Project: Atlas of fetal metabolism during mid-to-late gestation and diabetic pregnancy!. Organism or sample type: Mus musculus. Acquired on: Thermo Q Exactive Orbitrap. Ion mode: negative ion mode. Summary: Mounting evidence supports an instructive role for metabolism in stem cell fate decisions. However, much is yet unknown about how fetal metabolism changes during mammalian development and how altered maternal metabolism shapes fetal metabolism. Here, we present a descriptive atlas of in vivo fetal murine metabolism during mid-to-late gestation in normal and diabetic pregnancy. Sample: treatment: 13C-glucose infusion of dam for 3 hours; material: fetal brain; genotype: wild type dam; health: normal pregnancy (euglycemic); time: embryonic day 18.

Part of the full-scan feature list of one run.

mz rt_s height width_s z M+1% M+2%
135.028 561 1.3e7 38 1 4 1
207.013 561 8.6e6 22 1 6 1
314.016 561 2.5e6 22 1 9 4
304.989 561 3.3e5 22 - - -
567.049 564 7.6e5 19 - - -
568.053 564 7.0e5 19 1 55 -
571.063 564 4.6e5 19 1 14 5
415.033 564 3.1e5 19 1 12 -
423.019 564 2.7e5 16 - - -
570.059 564 2.4e5 19 - - -
565.043 567 2.0e6 19 1 45 -
404.011 567 1.6e6 16 1 11 3
425.077 567 5.9e5 16 1 14 8
195.990 570 4.1e6 22 1 4 4
124.005 570 1.1e6 22 1 2 4
152.000 570 6.6e5 22 - - -
241.010 574 7.1e5 19 1 6 -
603.961 574 2.5e5 19 1 14 -
505.984 577 1.1e7 22 1 13 4
402.992 577 3.6e6 19 1 11 3
527.953 577 3.3e6 22 1 25 14
263.473 577 2.1e6 22 2 23 -
426.019 577 1.1e6 22 1 12 4
362.048 577 5.1e5 19 1 13 -
264.472 577 3.0e5 22 - - -
516.969 577 2.8e5 16 2 34 -
259.020 580 5.3e6 19 1 22 16
241.057 580 1.4e6 29 1 6 -
262.031 580 8.3e5 19 - - -
356.997 580 5.7e5 16 - - -
263.034 580 4.2e5 19 - - -
264.037 580 2.3e5 16 - - -
265.041 583 6.9e5 19 - - -
563.109 590 7.5e5 16 1 36 21
401.057 593 5.9e6 19 1 13 4
511.101 593 2.9e5 19 1 18 -
461.023 593 2.8e5 23 1 17 -
303.081 596 2.3e7 22 1 13 3
285.071 596 3.5e6 22 1 12 2
607.169 596 3.0e6 16 1 26 8
151.036 596 2.2e6 19 2 11 -
489.072 596 1.0e6 19 1 26 15
325.063 596 4.6e5 19 1 11 -
184.983 596 4.3e5 32 1 13 9
492.082 596 2.4e5 19 1 17 -
402.008 599 5.5e5 19 1 9 -
146.044 599 3.4e5 22 1 7 -
190.034 602 2.5e5 19 1 7 -
611.140 609 9.2e6 16 1 27 10
305.066 609 2.3e6 16 2 24 -
289.066 609 6.9e5 19 1 12 2
236.021 609 4.2e5 16 1 10 5
709.114 609 2.7e5 23 1 30 15
633.122 612 4.9e5 19 1 28 9
353.002 615 3.2e5 19 1 8 -
535.080 615 2.6e5 23 2 42 -
96.958 618 1.2e6 10 - - -
88.986 618 6.2e5 20 - - -
261.071 622 6.4e5 16 1 11 -
194.934 625 3.5e5 20 - - -
96.958 628 6.9e6 13 - - -
194.925 628 5.6e6 13 - - -
174.935 628 5.8e5 17 - - -
196.921 628 4.7e5 13 - - -
216.907 628 4.4e5 13 - - -
98.954 628 3.7e5 17 - - -
270.923 628 3.4e5 17 - - -
118.940 628 3.0e5 20 - - -
264.940 628 2.3e5 13 - - -
442.013 638 8.9e5 20 1 12 3
482.957 642 1.9e6 24 1 11 4
173.007 642 1.6e6 17 - - -
504.926 642 6.1e5 24 1 23 14
174.010 642 6.0e5 17 - - -
175.014 642 5.7e5 17 - - -
129.017 642 5.4e5 24 - - -
251.960 642 4.4e5 24 2 21 -
130.021 642 2.6e5 17 - - -
191.018 645 2.0e7 30 - - -
193.024 645 8.0e6 27 - - -
192.021 645 7.8e6 30 - - -
194.028 645 2.8e6 27 - - -
195.031 645 9.2e5 27 1 24 2
111.007 645 6.4e5 27 - - -
112.010 645 3.0e5 27 - - -
294.991 645 2.5e5 23 - - -
166.052 649 1.0e6 129 - - -
338.986 659 5.6e5 30 1 28 25
481.973 659 3.6e5 27 1 12 4
240.869 686 2.7e5 28 - - -
129.017 696 3.7e5 21 - - -
579.022 696 2.3e5 17 1 24 14
521.979 703 2.8e5 28 1 13 5
194.904 717 2.2e6 45 - - -
272.881 717 2.5e5 45 - - -
116.927 721 2.7e6 45 - - -
195.904 721 3.3e5 45 1 8 3
117.927 721 2.7e5 45 1 7 -
94.979 735 1.4e6 121 - - -
172.956 735 5.4e5 73 - - -
319.061 738 3.9e5 13 - - -
145.096 741 7.4e6 13 1 6 -
169.096 741 4.3e5 17 1 7 -
185.088 741 2.7e5 20 - - -
191.018 748 1.9e6 33 - - -
342.041 748 1.4e6 33 1 12 -
192.021 748 7.2e5 29 - - -
193.024 748 6.7e5 29 - - -
194.028 748 2.4e5 29 - - -
320.060 751 6.4e7 20 1 12 3
302.049 751 1.4e7 20 1 12 2
159.525 751 4.3e6 20 2 12 -
240.049 751 1.3e6 20 1 12 -
663.110 751 1.0e6 20 1 24 8
216.049 751 8.8e5 20 1 9 -
128.525 751 4.7e5 20 - - -
111.007 751 3.4e5 13 1 11 4
110.023 751 3.4e5 23 1 7 -
418.036 751 3.1e5 26 1 10 -
137.530 751 2.3e5 16 - - -
641.127 754 2.0e6 16 1 26 9
419.984 754 5.8e5 20 1 20 5
320.040 754 4.3e5 20 1 8 -
101.059 754 4.2e5 174 - - -
319.997 754 3.9e5 20 1 12 -
320.044 754 3.6e5 20 - - -
146.044 754 3.5e5 20 1 6 -
320.117 754 2.3e5 19 - - -
364.023 764 2.4e5 36 1 12 -
194.904 771 1.1e6 50 - - -
116.927 771 1.1e6 60 - - -
173.102 780 5.0e6 26 1 8 1
131.080 780 3.4e5 26 1 6 -
195.084 784 6.5e5 29 1 8 -
369.195 784 2.4e5 20 1 14 -
172.956 797 8.0e5 198 - - -
187.118 814 3.5e5 24 1 7 -
238.890 835 8.1e5 24 - - -
318.856 856 5.7e5 28 - - -
166.052 930 1.2e6 292 - - -
250.946 1013 2.6e5 212 - - -
94.991 1016 5.3e5 168 - - -
94.991 1064 5.5e5 85 - - -
140.976 1078 3.1e5 34 - - -
347.883 1095 8.4e5 30 1 6 -
506.828 1095 4.3e5 30 1 7 -
579.805 1095 2.2e5 27 1 14 -
400.865 1098 2.0e6 30 1 5 2
367.879 1098 9.2e5 30 1 5 -
612.791 1098 6.7e5 27 1 9 2
440.857 1098 5.5e5 30 1 6 -
824.719 1098 5.1e5 24 1 11 5
718.755 1098 3.8e5 24 1 9 -
559.810 1098 2.9e5 24 - - -
665.773 1098 2.7e5 27 1 14 -
930.683 1098 2.6e5 24 1 18 -
100.984 1101 1.3e7 28 1 1 1
122.965 1101 9.7e6 24 1 1 1
188.937 1101 5.7e6 24 1 2 1
166.955 1101 3.7e6 24 1 2 1
228.930 1101 3.6e6 28 1 2 1
184.966 1101 3.5e6 24 1 3 1
140.976 1101 3.2e6 24 1 1 1
162.958 1101 2.2e6 24 1 1 1
206.948 1101 1.9e6 24 1 3 2
294.901 1101 1.7e6 34 1 4 2
334.894 1101 1.4e6 38 1 4 2
312.912 1101 5.3e5 38 1 4 -
171.958 1101 5.1e5 24 - - -
272.920 1101 3.6e5 28 - - -
144.973 1105 2.2e6 38 1 2 1
80.010 1105 3.6e5 31 - - -
145.981 1105 2.4e5 24 - - -
96.986 1105 2.4e5 24 - - -
408.852 1108 2.5e5 14 - - -
416.839 1112 5.2e5 14 - - -
244.904 1115 9.1e5 21 - - -
310.875 1115 5.5e5 17 - - -
350.867 1115 4.0e5 17 - - -
432.812 1115 3.4e5 14 - - -
204.911 1119 2.4e6 24 1 2 6
326.849 1119 3.9e5 17 - - -
366.841 1119 2.6e5 14 - - -
448.786 1119 2.4e5 10 - - -
72.968 1122 2.9e6 14 - - -
260.878 1122 7.3e5 27 - - -
304.867 1122 2.3e5 24 - - -
200.940 1126 1.0e6 38 1 3 7
156.950 1126 7.2e5 38 - - -
342.822 1126 3.8e5 31 - - -
138.939 1129 4.4e6 38 1 1 7
182.929 1129 2.5e6 38 1 2 7
220.885 1132 4.6e6 31 1 2 14
282.885 1132 3.5e5 31 - - -
116.971 1132 3.0e5 17 - - -
116.957 1136 2.8e7 34 1 1 7
160.947 1136 1.1e7 34 1 2 7
198.903 1136 9.2e6 28 1 2 14
236.859 1136 8.5e6 28 1 2 21
72.968 1136 7.1e6 24 - - -
154.913 1136 6.7e6 28 1 1 12
139.973 1136 2.5e6 34 - - -
95.984 1136 2.2e6 34 - - -
336.815 1136 1.9e6 28 1 3 27
216.914 1136 1.7e6 28 1 3 15
298.859 1136 1.3e6 28 1 4 19
276.851 1136 1.3e6 28 1 3 21
260.904 1136 1.0e6 28 1 4 15
320.841 1136 9.0e5 28 1 4 20
358.797 1136 6.6e5 28 1 4 27
254.870 1136 6.2e5 24 - - -
74.966 1136 5.1e5 38 - - -
374.770 1136 5.1e5 28 1 4 33
420.797 1136 3.3e5 31 - - -
292.825 1139 9.9e5 24 1 2 27
436.770 1139 5.9e5 28 1 7 36
172.924 1139 5.6e5 28 - - -
398.815 1139 3.3e5 28 - - -
116.945 1139 2.3e5 25 - - -
116.972 1143 2.3e5 21 - - -
72.968 1146 6.0e6 14 - - -
101.059 1146 3.8e5 103 - - -
72.968 1160 3.2e6 24 - - -
94.991 1181 5.4e5 79 - - -
101.059 1188 3.5e5 152 - - -
94.991 1202 5.9e5 21 - - -
204.911 1205 3.0e5 38 1 2 7
94.991 1251 6.4e5 49 - - -
166.052 1272 1.2e6 108 - - -
94.991 1272 6.5e5 28 - - -
172.968 1275 2.4e5 182 - - -
250.946 1302 2.2e5 175 - - -
94.991 1319 6.4e5 17 - - -
94.991 1336 6.5e5 14 - - -
166.052 1364 1.8e6 85 - - -
116.926 1367 3.7e5 23 - - -
283.262 1370 1.0e6 27 1 19 2
194.904 1370 2.7e5 23 - - -
311.166 1370 2.6e5 23 1 17 6
325.182 1370 2.5e5 23 1 19 5
172.956 1374 8.2e5 30 - - -
170.995 1380 2.6e5 52 1 4 5
94.979 1383 1.8e6 724 - - -
75.007 1401 4.2e5 28 - - -
135.943 1426 8.8e5 129 - - -
137.938 1440 3.3e5 126 1 4 -
75.007 1587 3.8e5 35 - - -
75.007 1625 3.6e5 31 - - -
